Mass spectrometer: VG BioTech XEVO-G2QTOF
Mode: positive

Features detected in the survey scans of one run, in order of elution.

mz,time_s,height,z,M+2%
112.087,670,3.2e2,-,-
571.450,670,3.1e2,1,-
215.125,670,3.0e2,-,-
378.329,670,3.8e2,-,-
271.181,670,3.5e2,-,-
182.188,670,5.9e2,-,-
679.452,670,4.3e2,-,-
623.266,671,6.1e2,-,-
355.283,671,4.6e2,-,-
702.524,671,3.7e2,1,-
174.124,671,3.7e2,-,-
375.210,671,2.8e2,-,-
527.438,671,3.2e2,-,-
723.464,671,4.9e2,-,-
643.243,671,4.0e2,-,-
354.284,671,3.8e2,-,-
548.360,671,3.3e2,-,-
394.356,671,2.9e2,-,-
229.142,671,3.1e2,-,-
262.177,671,2.6e2,-,-
794.243,671,5.0e2,-,-
531.384,671,4.4e2,-,-
702.536,671,3.8e2,-,-
636.417,671,2.9e2,-,-
624.284,671,3.8e2,-,-
665.254,671,3.1e2,-,-
575.409,671,3.0e2,-,-
359.239,671,2.9e2,-,-
653.256,671,5.0e2,1,-
637.265,671,3.3e2,1,-
504.332,671,2.6e2,-,-
1279.483,671,3.7e2,1,-
665.261,671,3.2e2,-,-
1280.506,671,2.7e2,-,-
1240.519,672,4.6e2,-,-
207.158,672,3.8e2,-,-
527.433,672,5.2e2,-,-
592.390,672,3.3e2,-,-
669.247,672,3.0e2,-,-
354.282,672,4.2e2,-,-
643.249,672,4.2e2,-,-
103.955,672,3.0e2,-,-
793.246,672,3.8e2,-,-
359.239,673,3.1e2,-,-
548.360,673,2.8e2,-,-
355.276,673,3.1e2,-,-
658.521,673,2.8e2,-,-
394.355,673,2.9e2,-,-
158.096,673,2.8e2,-,-
679.438,673,6.2e2,-,-
482.391,673,3.2e2,-,-
623.265,673,3.6e2,-,-
459.302,673,5.9e2,-,-
338.341,673,4.7e2,-,-
658.494,673,4.0e2,-,-
355.285,673,4.4e2,-,-
229.141,673,4.0e2,-,-
115.088,673,3.0e2,-,-
724.465,673,2.6e2,-,-
265.253,674,5.0e2,-,-
247.242,674,2.6e2,-,-
130.158,674,4.2e2,-,-
623.275,675,2.9e2,-,-
284.295,675,5.0e2,-,-
102.128,675,3.1e2,-,-
531.390,675,2.8e2,-,-
229.145,675,5.8e2,-,-
531.385,675,2.7e2,-,-
182.191,675,6.0e2,-,-
215.126,675,4.7e2,-,-
112.086,675,3.9e2,-,-
232.017,675,2.7e2,-,-
622.279,675,4.8e2,-,-
482.412,675,4.1e2,-,-
375.210,676,4.6e2,-,-
158.098,676,3.4e2,-,-
355.292,676,2.8e2,-,-
391.286,676,2.7e2,-,-
538.163,676,4.8e2,-,-
371.252,676,5.0e2,-,-
115.085,676,3.6e2,-,-
233.081,676,2.8e2,-,-
658.515,676,3.6e2,-,-
102.092,676,2.6e2,-,-
171.151,676,4.7e2,-,-
354.285,676,2.7e2,-,-
537.163,676,6.1e2,-,-
592.280,676,2.8e2,-,-
570.460,676,5.0e2,-,-
594.278,677,5.7e2,1,-
487.359,677,4.1e2,-,-
187.127,677,3.0e2,-,-
130.162,677,2.8e2,-,-
679.447,677,4.0e2,-,-
354.289,677,3.1e2,-,-
538.167,677,5.5e2,-,-
229.140,677,4.6e2,-,-
399.308,677,4.5e2,-,-
217.108,677,3.4e2,-,-
270.280,677,4.6e2,-,-
